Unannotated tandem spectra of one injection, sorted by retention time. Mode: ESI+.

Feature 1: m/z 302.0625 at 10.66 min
data = [(67.055,18),(69.070,29),(79.055,26),(81.070,87),(83.083,14),(91.055,24),(93.070,80),(95.085,95),(105.071,32),(107.086,100),(109.065,10),(109.101,77),(119.085,50),(121.101,74),(123.116,27),(131.085,22),(133.102,48),(135.117,54),(145.099,30),(147.117,51),(149.133,41),(159.115,31),(161.133,42),(163.149,27),(167.033,11),(173.133,24),(175.149,28),(177.163,12),(179.107,17),(187.147,27),(193.120,13),(201.163,28),(207.133,14),(247.171,12),(257.225,24),(285.222,16)]

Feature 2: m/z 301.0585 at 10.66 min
data = [(67.054,21),(69.070,22),(79.054,29),(81.069,75),(83.084,12),(91.055,18),(93.070,74),(95.085,85),(105.069,34),(107.086,100),(109.100,75),(119.083,46),(121.101,69),(123.118,29),(131.084,13),(133.101,48),(135.115,49),(137.132,11),(145.102,34),(147.117,52),(149.134,25),(159.116,33),(161.133,28),(163.149,14),(173.129,17),(175.146,19),(179.106,11),(185.133,10),(187.150,12),(193.121,13),(201.162,25),(215.178,12),(247.168,11),(257.228,23),(285.216,10),(286.048,15)]

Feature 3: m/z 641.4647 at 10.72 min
data = [(95.093,9),(109.102,7),(121.101,10),(123.116,7),(135.112,6),(149.131,17),(177.162,6),(179.108,6),(193.123,8),(207.140,8),(219.132,5),(233.147,9),(247.165,18),(257.228,21),(267.211,8),(285.220,12),(289.197,8),(303.232,100),(303.323,9),(304.233,16),(321.244,6)]

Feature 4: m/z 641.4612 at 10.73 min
data = [(81.071,7),(83.085,5),(95.085,10),(107.080,3),(109.103,8),(121.103,8),(123.118,10),(135.115,3),(137.132,4),(149.133,15),(150.138,3),(153.086,3),(163.149,8),(167.120,3),(175.145,4),(177.165,4),(179.108,7),(187.150,3),(193.126,11),(194.123,3),(195.140,3),(207.136,5),(221.160,3),(222.156,3),(233.150,4),(235.161,3),(247.172,8),(257.227,19),(261.190,4),(267.213,3),(285.224,16),(286.224,5),(287.213,3),(303.232,100),(304.230,24),(528.437,3)]

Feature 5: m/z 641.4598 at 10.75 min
data = [(81.069,10),(95.087,6),(109.101,13),(121.102,9),(123.115,9),(135.114,4),(147.115,2),(149.133,22),(153.090,3),(163.148,9),(165.089,3),(167.107,2),(175.112,3),(175.145,2),(177.160,5),(179.109,10),(181.127,2),(193.128,10),(207.134,6),(208.173,2),(221.157,5),(233.155,3),(233.199,2),(234.162,2),(247.167,12),(248.178,2),(257.224,14),(258.235,3),(261.187,2),(267.205,5),(285.219,11),(286.220,3),(303.231,100),(303.347,2),(304.237,20),(306.232,2)]

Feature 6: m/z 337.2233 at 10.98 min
data = [(69.069,14),(79.055,14),(81.069,37),(83.048,18),(83.085,19),(93.069,57),(94.072,14),(95.085,48),(105.066,25),(107.086,100),(108.089,13),(109.102,37),(117.071,12),(119.086,59),(121.101,37),(131.086,19),(133.103,34),(135.117,85),(143.086,14),(145.099,32),(147.081,13),(147.120,18),(149.096,29),(149.135,16),(157.103,14),(159.116,17),(161.094,20),(161.127,17),(163.111,11),(171.116,12),(173.129,17),(183.127,14),(201.164,12),(203.140,14),(207.144,13),(273.219,12)]

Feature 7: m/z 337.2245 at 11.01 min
data = [(67.055,9),(69.070,9),(79.054,17),(81.070,26),(83.049,10),(93.070,57),(95.086,39),(105.069,22),(107.086,100),(108.089,10),(109.067,10),(109.101,26),(119.084,53),(121.101,34),(123.117,12),(131.086,16),(133.102,47),(135.082,9),(135.116,85),(136.119,11),(137.095,10),(145.099,29),(147.081,9),(147.117,28),(149.096,19),(149.134,13),(157.101,13),(159.116,25),(161.095,14),(161.128,11),(171.122,8),(175.112,8),(183.117,9),(189.128,14),(199.149,10),(203.144,8)]

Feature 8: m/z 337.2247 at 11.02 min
data = [(79.054,24),(81.069,32),(83.049,10),(85.066,9),(91.056,10),(93.070,36),(95.085,50),(97.067,8),(105.069,29),(107.085,100),(108.089,8),(109.101,22),(111.080,13),(119.085,48),(121.100,37),(123.115,10),(131.085,9),(133.100,48),(135.116,81),(136.120,8),(145.100,25),(147.116,20),(149.098,20),(157.099,11),(159.115,16),(161.096,13),(161.130,17),(169.100,9),(171.114,16),(173.131,16),(175.111,11),(175.145,10),(185.131,13),(189.126,13),(199.147,11),(215.179,10)]

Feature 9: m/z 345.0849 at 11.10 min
data = [(284.068,38),(285.078,8),(312.062,90),(313.062,21),(316.761,8),(330.072,100),(331.077,16)]

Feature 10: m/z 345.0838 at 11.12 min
data = [(198.062,4),(284.069,52),(285.070,7),(285.115,4),(287.085,4),(297.050,3),(298.061,3),(301.048,3),(312.063,79),(313.065,18),(315.058,3),(329.064,9),(330.074,100),(330.182,4),(331.078,20),(333.062,3)]

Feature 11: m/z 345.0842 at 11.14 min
data = [(136.016,2),(148.049,2),(149.062,2),(228.059,2),(256.070,3),(284.065,40),(285.068,8),(287.045,2),(300.063,2),(301.075,2),(302.084,2),(312.065,100),(313.064,12),(313.209,2),(315.046,4),(329.073,3),(330.073,94),(331.075,21),(331.175,2),(332.082,4)]

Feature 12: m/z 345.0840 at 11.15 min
data = [(108.019,2),(148.075,2),(149.061,3),(151.042,2),(151.077,1),(167.993,1),(269.049,1),(284.067,41),(285.082,3),(286.075,3),(297.055,1),(312.063,100),(313.065,15),(314.067,2),(315.050,5),(316.075,2),(329.062,5),(330.072,90),(330.221,2),(331.074,23),(332.081,5)]

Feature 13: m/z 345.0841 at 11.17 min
data = [(136.017,2),(148.052,2),(151.044,2),(151.112,2),(256.079,2),(269.050,2),(284.068,41),(285.071,6),(286.071,2),(298.036,2),(300.065,2),(301.063,4),(303.067,2),(312.063,100),(312.166,3),(312.225,1),(313.068,15),(314.062,2),(315.045,5),(329.062,4),(330.073,99),(331.077,18),(332.072,4)]

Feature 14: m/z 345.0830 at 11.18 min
data = [(148.053,2),(149.058,2),(151.039,2),(151.093,2),(164.007,2),(241.057,2),(256.073,3),(269.044,3),(284.068,36),(285.081,7),(286.075,2),(301.074,4),(312.062,96),(313.064,19),(314.066,2),(315.047,5),(317.071,2),(329.065,4),(330.073,100),(331.076,20),(331.142,5),(332.061,2),(337.951,2)]

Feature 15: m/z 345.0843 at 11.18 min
data = [(108.017,2),(136.014,2),(148.053,4),(149.060,2),(151.041,2),(256.072,2),(269.041,2),(284.065,40),(285.060,6),(300.059,4),(301.077,2),(312.061,95),(312.146,9),(313.066,20),(314.072,6),(315.048,7),(329.062,4),(330.070,100),(331.076,24),(332.070,3),(332.148,2)]

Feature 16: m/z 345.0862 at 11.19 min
data = [(108.023,2),(136.020,2),(148.052,3),(149.055,4),(151.039,3),(243.068,2),(256.076,4),(269.040,2),(284.068,50),(285.069,6),(301.073,2),(301.133,2),(312.063,92),(313.062,19),(314.062,4),(315.047,8),(327.078,2),(329.067,6),(330.072,100),(331.077,18),(332.081,4)]

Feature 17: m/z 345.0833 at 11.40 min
data = [(257.223,13),(259.264,8),(269.044,19),(284.070,28),(285.076,9),(285.121,9),(287.055,23),(288.052,9),(295.071,15),(300.074,8),(300.126,10),(311.049,23),(312.060,100),(313.070,19),(315.045,21),(329.067,46),(330.075,54),(331.068,10)]

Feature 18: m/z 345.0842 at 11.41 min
data = [(121.032,3),(133.113,2),(147.041,3),(241.042,5),(242.067,3),(269.041,24),(270.046,2),(282.050,3),(283.063,5),(284.066,17),(285.071,4),(287.054,29),(288.051,7),(295.063,18),(300.057,2),(311.050,25),(312.062,100),(313.064,19),(314.073,3),(315.047,17),(316.048,3),(329.067,47),(330.072,49),(330.144,10),(330.189,5),(331.074,13),(332.082,3)]

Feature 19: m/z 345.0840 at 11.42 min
data = [(121.028,3),(134.037,1),(147.044,1),(254.058,2),(255.063,2),(256.097,2),(266.049,3),(269.042,14),(271.054,2),(282.054,2),(283.061,3),(284.067,15),(285.079,3),(286.035,2),(287.055,26),(288.065,3),(295.058,18),(296.064,4),(297.038,2),(299.054,2),(300.063,3),(301.074,3),(302.076,2),(311.053,26),(312.062,100),(312.182,2),(313.065,18),(314.065,3),(315.050,15),(316.052,4),(329.064,51),(330.073,67),(331.078,10),(332.075,3)]

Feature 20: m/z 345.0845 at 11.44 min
data = [(121.028,3),(241.047,2),(254.057,2),(266.058,2),(269.043,11),(270.046,3),(283.058,2),(284.067,18),(285.071,4),(287.055,33),(288.061,4),(295.061,16),(296.062,6),(297.039,2),(297.082,2),(299.068,2),(300.058,3),(301.072,3),(311.055,26),(312.062,100),(313.066,21),(314.061,3),(315.050,18),(316.054,5),(329.065,55),(330.072,61),(331.076,10)]

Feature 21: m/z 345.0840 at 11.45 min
data = [(121.028,4),(255.062,2),(266.057,2),(269.044,11),(270.050,2),(282.063,1),(283.067,1),(284.068,14),(285.067,3),(287.054,29),(288.059,4),(295.059,17),(296.063,3),(297.040,2),(300.061,3),(301.066,4),(311.056,25),(312.062,100),(313.065,19),(314.070,2),(315.049,14),(316.049,3),(329.065,50),(330.072,60),(331.074,11)]

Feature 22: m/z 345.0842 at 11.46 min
data = [(121.027,3),(183.027,2),(254.056,2),(255.061,2),(256.073,1),(266.054,2),(269.043,12),(270.047,2),(283.055,3),(284.070,17),(285.070,3),(287.055,28),(288.059,6),(295.060,20),(296.062,4),(297.042,2),(300.065,4),(301.069,2),(311.055,28),(312.062,100),(313.067,21),(314.076,2),(315.047,18),(316.056,2),(329.064,60),(330.072,66),(331.078,10),(332.076,2)]

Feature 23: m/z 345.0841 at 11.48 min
data = [(121.029,2),(183.027,2),(255.068,2),(266.058,1),(269.044,12),(270.044,2),(283.063,3),(284.068,14),(285.069,3),(287.055,28),(288.056,4),(295.060,16),(296.062,3),(297.055,2),(299.058,1),(300.059,4),(301.072,2),(311.053,27),(312.062,100),(313.065,19),(314.066,2),(315.049,16),(316.052,4),(329.065,55),(330.072,63),(331.077,10),(332.074,2)]

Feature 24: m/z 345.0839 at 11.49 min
data = [(121.026,3),(183.024,1),(254.059,2),(255.062,2),(266.060,2),(267.059,1),(269.043,10),(270.052,1),(283.057,3),(284.067,15),(285.071,3),(287.056,24),(288.058,4),(289.062,1),(295.058,19),(296.062,3),(299.051,2),(300.061,4),(301.068,3),(302.072,2),(311.054,22),(312.061,100),(313.064,17),(314.070,2),(315.047,15),(316.056,3),(329.064,53),(330.071,61),(331.075,12)]

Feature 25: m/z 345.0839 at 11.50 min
data = [(121.028,3),(183.026,2),(255.066,2),(266.053,3),(266.086,1),(269.043,10),(283.058,3),(284.067,18),(285.068,2),(287.055,31),(288.057,5),(295.061,15),(296.063,3),(297.046,2),(300.062,3),(301.068,3),(311.056,27),(312.062,100),(313.066,17),(314.068,2),(315.050,16),(316.052,4),(329.065,50),(330.072,64),(331.075,12),(332.082,2)]

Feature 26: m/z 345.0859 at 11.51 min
data = [(121.029,2),(254.061,2),(266.061,2),(267.062,1),(269.045,12),(270.046,1),(282.052,2),(283.052,3),(284.066,14),(285.070,4),(287.056,25),(288.058,6),(295.060,17),(296.060,4),(297.040,3),(299.051,2),(300.061,3),(301.067,3),(311.054,25),(312.062,100),(313.066,21),(314.074,2),(315.048,16),(316.055,4),(329.065,57),(330.073,66),(331.075,10),(332.076,2)]

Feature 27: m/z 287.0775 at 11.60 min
data = [(119.048,12),(137.104,5),(145.012,6),(147.044,52),(167.033,100),(168.036,11)]

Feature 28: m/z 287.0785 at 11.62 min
data = [(91.054,6),(107.051,2),(119.047,11),(123.042,4),(147.044,57),(147.101,3),(148.045,7),(167.033,100),(168.034,16),(223.102,2)]

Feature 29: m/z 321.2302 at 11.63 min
data = [(69.069,25),(81.068,49),(91.053,21),(93.071,39),(95.085,72),(97.102,28),(105.069,27),(107.085,63),(109.064,20),(109.101,100),(111.079,35),(119.084,50),(121.101,55),(123.081,39),(123.116,32),(131.085,23),(133.101,63),(135.117,51),(137.129,24),(145.102,51),(147.117,67),(149.097,24),(149.132,41),(151.112,20),(157.104,19),(159.116,26),(161.131,33),(171.120,20),(173.134,34),(187.144,22),(201.163,39),(219.138,21),(257.227,22),(267.210,25),(285.219,29),(303.236,36)]

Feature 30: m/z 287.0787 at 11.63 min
data = [(91.056,2),(107.050,2),(111.041,1),(119.048,10),(120.049,1),(123.044,5),(123.121,1),(124.047,1),(133.100,1),(147.044,56),(147.111,2),(148.048,5),(161.069,1),(165.049,2),(167.035,100),(168.038,7),(169.036,1),(175.143,1),(189.054,1),(269.097,1),(285.084,1)]

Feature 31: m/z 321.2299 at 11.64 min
data = [(69.070,22),(79.054,21),(81.069,54),(83.085,20),(93.069,51),(95.086,90),(97.064,20),(97.101,22),(105.071,43),(107.085,67),(109.101,100),(111.080,33),(119.085,55),(121.101,70),(123.081,42),(123.116,29),(131.085,23),(133.101,63),(135.117,51),(145.100,41),(147.116,66),(149.096,23),(149.134,33),(151.112,26),(159.117,34),(161.132,37),(163.109,26),(163.145,21),(173.131,36),(175.145,28),(187.149,21),(201.163,36),(219.137,24),(257.223,23),(267.209,24),(303.234,44)]

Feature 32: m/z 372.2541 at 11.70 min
data = [(95.084,8),(107.084,10),(109.102,23),(122.105,9),(123.110,14),(125.094,9),(137.137,7),(153.124,7),(177.156,14),(191.135,8),(201.163,13),(207.140,8),(211.124,8),(219.177,9),(221.152,10),(231.138,19),(243.168,9),(245.156,15),(259.205,21),(273.224,8),(277.208,11),(281.208,9),(301.224,33),(311.051,7),(314.071,15),(317.066,25),(318.217,8),(319.223,70),(320.227,14),(325.071,11),(327.052,8),(341.063,12),(342.072,100),(345.064,48),(359.074,34),(360.082,62)]

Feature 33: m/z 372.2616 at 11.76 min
data = [(81.066,5),(95.086,10),(107.083,9),(109.101,23),(121.103,9),(123.114,12),(135.117,6),(151.141,5),(155.106,8),(165.162,5),(175.145,5),(177.167,6),(197.114,5),(217.159,5),(221.157,5),(231.140,5),(249.150,5),(263.195,5),(273.210,6),(299.053,8),(301.215,18),(302.228,7),(311.047,8),(314.083,9),(317.061,31),(319.226,36),(320.224,15),(325.066,8),(327.046,10),(329.063,5),(337.228,5),(341.072,5),(342.072,100),(345.058,44),(359.075,25),(360.080,66)]

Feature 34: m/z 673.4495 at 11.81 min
data = [(95.085,2),(107.085,1),(109.102,2),(123.114,1),(135.114,2),(145.103,1),(159.116,1),(161.129,2),(175.144,1),(179.107,1),(193.120,2),(213.167,1),(219.136,1),(225.160,1),(231.171,2),(245.148,3),(249.185,2),(255.211,6),(259.171,1),(265.196,3),(273.220,5),(274.224,1),(283.203,17),(284.208,4),(301.215,100),(302.218,20),(303.228,11),(304.238,2),(319.225,38),(320.231,8),(321.243,6)]

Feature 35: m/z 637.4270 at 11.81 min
data = [(67.053,3),(81.068,3),(83.086,3),(95.086,7),(97.098,3),(107.082,5),(109.105,4),(119.085,4),(120.090,3),(136.119,4),(161.129,4),(173.135,4),(185.138,4),(199.134,4),(203.204,4),(205.124,5),(207.131,3),(213.158,5),(213.189,6),(219.153,5),(225.162,3),(231.133,4),(245.149,4),(255.211,14),(256.210,4),(265.200,8),(273.214,8),(274.221,5),(283.202,28),(284.211,8),(301.217,100),(302.217,21),(303.226,6),(319.229,24),(320.232,12),(556.410,3)]

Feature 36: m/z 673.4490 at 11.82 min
data = [(95.086,2),(109.102,2),(119.084,2),(123.115,1),(135.115,2),(145.104,2),(149.132,1),(159.116,2),(161.131,2),(175.111,1),(179.106,1),(191.109,1),(193.122,2),(199.149,1),(207.140,2),(213.163,1),(219.136,1),(225.162,1),(231.168,1),(245.152,2),(249.184,1),(255.211,6),(261.181,1),(265.193,3),(273.221,6),(274.224,2),(283.203,19),(284.208,4),(285.217,2),(301.215,100),(302.219,21),(303.231,12),(304.236,1),(319.226,43),(320.231,9),(321.238,5)]

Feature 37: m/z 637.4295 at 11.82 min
data = [(81.068,4),(95.088,5),(107.083,3),(109.111,3),(119.084,3),(121.100,4),(133.099,3),(135.118,3),(147.115,3),(157.104,3),(163.149,3),(165.118,5),(167.101,3),(175.141,4),(177.160,3),(179.110,3),(185.133,4),(199.143,4),(205.141,3),(213.163,4),(217.099,3),(225.177,3),(245.150,4),(255.210,12),(261.191,6),(265.188,4),(273.223,6),(283.205,28),(284.208,6),(301.214,100),(301.328,4),(302.223,17),(303.224,7),(319.225,23),(320.227,7),(321.250,4)]

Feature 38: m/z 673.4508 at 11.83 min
data = [(95.085,3),(109.101,2),(119.089,1),(121.102,2),(123.117,2),(133.100,2),(135.118,2),(145.104,1),(147.118,2),(149.132,2),(159.115,1),(161.093,1),(161.132,3),(177.124,1),(179.105,2),(187.146,1),(193.122,1),(199.149,1),(205.125,1),(207.136,2),(213.164,1),(219.137,2),(245.151,3),(255.210,8),(261.183,1),(265.193,3),(273.220,7),(274.221,2),(283.205,17),(284.208,3),(301.215,100),(302.218,18),(303.230,17),(319.225,44),(320.230,10),(321.241,5)]

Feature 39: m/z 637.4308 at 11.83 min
data = [(95.083,4),(107.082,3),(109.102,3),(110.105,3),(111.082,3),(121.099,8),(125.094,4),(133.099,4),(135.114,8),(137.094,5),(137.139,3),(147.113,4),(161.125,3),(177.130,3),(185.132,5),(191.180,3),(199.144,7),(207.134,3),(211.133,3),(213.170,4),(227.175,3),(231.167,4),(233.153,4),(245.156,6),(255.207,12),(256.212,3),(265.199,5),(273.223,8),(283.206,25),(284.206,4),(285.236,3),(301.215,100),(302.218,20),(303.228,6),(319.224,21),(320.238,5)]

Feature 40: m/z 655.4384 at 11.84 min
data = [(81.069,3),(95.084,4),(109.101,7),(110.112,3),(121.098,4),(135.119,6),(143.081,5),(161.133,3),(163.158,5),(171.122,4),(205.124,7),(207.132,7),(207.176,4),(217.194,4),(219.137,4),(221.156,4),(225.161,4),(245.152,4),(255.208,6),(255.263,4),(257.223,4),(265.198,5),(273.220,11),(274.233,4),(283.201,25),(284.211,6),(285.223,5),(286.215,3),(301.215,100),(302.219,15),(303.232,43),(304.232,4),(319.223,27),(320.222,8),(321.251,4),(337.302,4)]

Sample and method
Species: Eremophila fraseri
Acquired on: micrOTOF-Q II
Preparation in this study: Leaf material extracted (weight normalised), 50% acetonitrile extract, LC-MS/MS on micrOTOF-Q II, used for feature-based molecular networking.
Sample: setting: eremean; phylogenetic clade: h11; material: leaf extract
Project: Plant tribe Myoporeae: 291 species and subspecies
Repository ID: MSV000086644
